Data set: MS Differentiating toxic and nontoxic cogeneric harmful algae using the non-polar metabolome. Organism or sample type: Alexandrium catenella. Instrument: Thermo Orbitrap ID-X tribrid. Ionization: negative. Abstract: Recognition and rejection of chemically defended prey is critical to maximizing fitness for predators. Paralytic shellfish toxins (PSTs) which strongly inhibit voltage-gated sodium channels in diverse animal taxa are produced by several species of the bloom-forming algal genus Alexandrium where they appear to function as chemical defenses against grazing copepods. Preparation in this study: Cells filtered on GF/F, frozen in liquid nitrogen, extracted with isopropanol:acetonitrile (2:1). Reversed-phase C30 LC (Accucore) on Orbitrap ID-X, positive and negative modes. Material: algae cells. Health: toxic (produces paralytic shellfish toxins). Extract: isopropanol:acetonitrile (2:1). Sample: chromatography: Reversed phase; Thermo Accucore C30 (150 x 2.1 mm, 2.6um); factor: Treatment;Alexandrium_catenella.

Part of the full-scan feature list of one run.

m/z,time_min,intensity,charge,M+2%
1007.485,5.75,1.5e5,1,-
473.005,5.75,1.1e5,-,-
1029.483,5.75,8.2e4,1,-
973.511,5.76,3.2e5,1,40
691.501,5.76,1.8e5,1,-
628.552,5.76,1.8e5,-,-
1672.914,5.76,1.5e5,1,68
929.567,5.76,1.3e5,-,-
1000.530,5.76,1.2e5,-,-
905.652,5.76,1.2e5,-,-
368.999,5.76,1.2e5,-,-
645.495,5.76,9.9e4,-,-
883.577,5.77,2.4e5,1,-
212.911,5.77,1.7e5,-,-
1047.682,5.77,1.7e5,-,-
1119.515,5.77,1.6e5,1,41
218.989,5.77,9.0e4,-,-
696.539,5.77,9.0e4,-,-
1080.557,5.77,8.8e4,-,-
1313.795,5.77,8.5e4,-,-
955.583,5.78,1.8e5,1,-
931.668,5.78,1.4e5,1,-
937.534,5.78,1.2e5,1,-
1014.726,5.78,1.0e5,-,-
350.988,5.78,9.3e4,-,-
1187.502,5.78,8.6e4,-,-
909.593,5.79,3.3e5,1,23
1054.529,5.79,2.5e5,-,-
825.531,5.79,1.0e5,1,-
757.543,5.80,1.3e5,1,-
1466.974,5.80,8.8e4,-,-
417.017,5.81,8.6e4,-,-
724.519,5.82,3.0e5,1,-
678.529,5.82,2.6e5,1,-
988.710,5.82,2.5e5,1,32
923.504,5.82,1.4e5,-,-
600.512,5.82,1.2e5,-,-
1906.052,5.82,9.4e4,1,-
284.997,5.83,9.1e4,-,-
370.994,5.83,8.3e4,-,-
749.499,5.84,3.0e5,1,-
989.490,5.84,1.6e5,1,27
1035.496,5.84,1.4e5,1,-
341.145,5.84,1.3e5,-,-
748.503,5.84,1.0e5,-,-
1020.676,5.85,2.3e5,1,36
801.574,5.86,2.2e5,1,-
1009.555,5.86,1.1e5,1,-
383.014,5.86,8.5e4,-,-
241.011,5.87,1.2e5,-,-
1045.680,5.87,9.8e4,-,-
986.558,5.88,5.3e5,1,32
680.515,5.88,2.2e5,-,-
487.020,5.88,1.4e5,-,-
955.698,5.88,1.1e5,-,-
336.993,5.88,8.4e4,-,-
180.989,5.88,8.3e4,-,-
159.975,5.89,4.7e5,1,-
1086.518,5.89,1.9e5,1,-
1123.711,5.89,1.7e5,1,29
1008.502,5.89,1.2e5,-,-
1396.765,5.90,1.1e5,1,-
1043.684,5.90,1.1e5,1,-
1075.713,5.90,9.6e4,-,-
999.697,5.91,3.5e5,1,20
156.981,5.91,1.9e5,-,-
926.673,5.91,1.0e5,-,-
1303.816,5.91,1.0e5,1,-
250.995,5.91,9.5e4,-,-
305.023,5.91,9.1e4,-,-
1002.536,5.92,3.3e5,1,27
1025.712,5.92,1.6e5,1,-
811.594,5.93,2.7e5,1,-
707.527,5.93,2.3e5,1,-
170.987,5.93,9.2e4,-,-
1346.750,5.94,5.0e5,1,32
883.523,5.94,2.4e5,1,-
1368.731,5.94,2.1e5,1,33
1100.799,5.94,1.8e5,1,-
1069.613,5.94,1.3e5,1,-
337.029,5.94,1.2e5,-,-
998.558,5.94,1.2e5,-,-
1382.750,5.94,1.0e5,1,-
497.025,5.94,8.3e4,-,-
351.008,5.94,9.2e4,-,-
510.462,5.94,9.1e4,-,-
709.562,5.94,8.4e4,-,-
912.503,5.95,1.9e5,1,-
977.490,5.96,2.0e5,1,24
997.555,5.96,1.5e5,-,-
1373.963,5.96,8.8e4,1,49
1027.566,5.97,1.7e5,1,-
997.579,5.97,1.0e5,-,-
509.459,5.98,2.5e5,-,-
601.029,5.98,1.0e5,-,-
1071.682,5.99,2.3e5,1,20
1247.744,5.99,1.3e5,1,28
276.992,6.00,1.3e5,-,-
1765.951,6.00,1.3e5,-,-
435.007,6.00,9.8e4,-,-
385.010,6.00,9.4e4,-,-
533.043,6.00,8.9e4,-,-
218.989,6.00,8.8e4,-,-
501.000,6.00,8.4e4,-,-
423.007,6.01,1.5e5,-,-
668.519,6.01,1.0e5,-,-
735.578,6.01,9.1e4,-,-
587.013,6.01,8.9e4,-,-
449.023,6.01,8.7e4,-,-
1043.683,6.02,1.3e5,1,-
242.987,6.02,1.0e5,-,-
173.436,6.03,8.5e4,-,-
998.577,6.04,5.0e5,1,11
1110.556,6.04,3.9e5,1,15
1109.554,6.04,3.3e5,-,-
1946.155,6.04,1.9e5,1,-
667.515,6.04,1.7e5,-,-
831.636,6.04,1.0e5,1,-
1069.757,6.04,9.4e4,1,-
1066.566,6.04,9.4e4,-,-
985.547,6.04,8.9e4,-,-
1191.740,6.05,2.5e5,-,-
987.544,6.05,1.3e5,-,-
358.994,6.05,1.2e5,-,-
415.021,6.05,1.0e5,-,-
986.542,6.05,9.5e4,-,-
1205.755,6.05,8.9e4,1,-
368.998,6.06,8.5e4,-,-
383.014,6.06,8.3e4,-,-
433.048,6.06,8.2e4,-,-
353.004,6.07,1.0e5,-,-
244.986,6.07,8.6e4,-,-
323.013,6.07,1.5e5,-,-
218.989,6.07,9.1e4,-,-
693.531,6.08,4.7e5,-,-
1147.713,6.08,1.9e5,1,-
777.565,6.10,1.6e5,1,-
368.998,6.11,9.7e4,-,-
973.681,6.11,9.5e4,-,-
579.027,6.11,8.4e4,-,-
683.032,6.11,8.4e4,-,-
602.528,6.12,2.5e5,1,26
694.534,6.12,2.5e5,-,-
749.499,6.12,1.0e5,-,-
247.000,6.12,9.1e4,-,-
401.005,6.12,8.8e4,-,-
719.547,6.13,1.7e5,1,-
681.512,6.13,1.4e5,1,-
899.666,6.13,1.4e5,-,-
723.535,6.14,1.3e5,-,-
724.539,6.14,1.1e5,-,-
1241.794,6.14,1.0e5,1,-
501.036,6.14,9.6e4,-,-
919.631,6.14,9.5e4,1,-
1018.512,6.15,3.2e5,1,21
1109.554,6.15,1.5e5,-,-
1162.566,6.15,1.5e5,-,-
1147.546,6.16,3.9e5,1,-
1579.133,6.16,2.6e5,1,63
945.647,6.16,2.3e5,1,-
1143.571,6.16,2.1e5,1,-
1149.725,6.16,1.5e5,1,-
1313.945,6.16,1.1e5,-,-
1207.584,6.16,1.0e5,-,-
1175.578,6.16,9.9e4,-,-
1059.624,6.16,9.1e4,-,-
1123.555,6.17,2.6e5,1,-
1108.588,6.17,1.6e5,1,-
1259.750,6.17,1.3e5,1,-
1225.574,6.17,1.1e5,-,-
1113.501,6.17,9.9e4,-,-
551.034,6.17,8.8e4,-,-
1962.150,6.18,4.2e5,1,-
1576.131,6.18,3.3e5,-,-
1952.145,6.18,3.0e5,1,-
925.682,6.18,2.2e5,-,-
1161.562,6.18,2.0e5,-,-
1003.541,6.19,4.8e5,1,32
173.435,6.19,3.4e5,-,-
1121.698,6.19,2.7e5,1,-
1067.581,6.19,1.9e5,-,-
200.859,6.19,1.7e5,-,-
1399.773,6.19,1.7e5,-,-
1021.804,6.19,1.5e5,-,-
900.669,6.19,1.0e5,-,-
1083.563,6.19,2.7e5,-,-
1111.497,6.19,2.4e5,1,-
1002.475,6.19,2.2e5,-,-
1020.788,6.19,2.0e5,-,-
1099.551,6.19,1.8e5,1,-
1003.465,6.19,1.6e5,-,-
1144.544,6.19,1.1e5,-,-
1577.135,6.20,4.6e5,1,-
173.436,6.20,2.8e5,-,-
1085.536,6.20,2.5e5,1,-
1055.561,6.20,2.0e5,1,59
1010.561,6.20,2.0e5,-,-
1149.551,6.20,1.5e5,-,-
1111.565,6.20,1.4e5,-,-
697.879,6.20,1.3e5,2,-
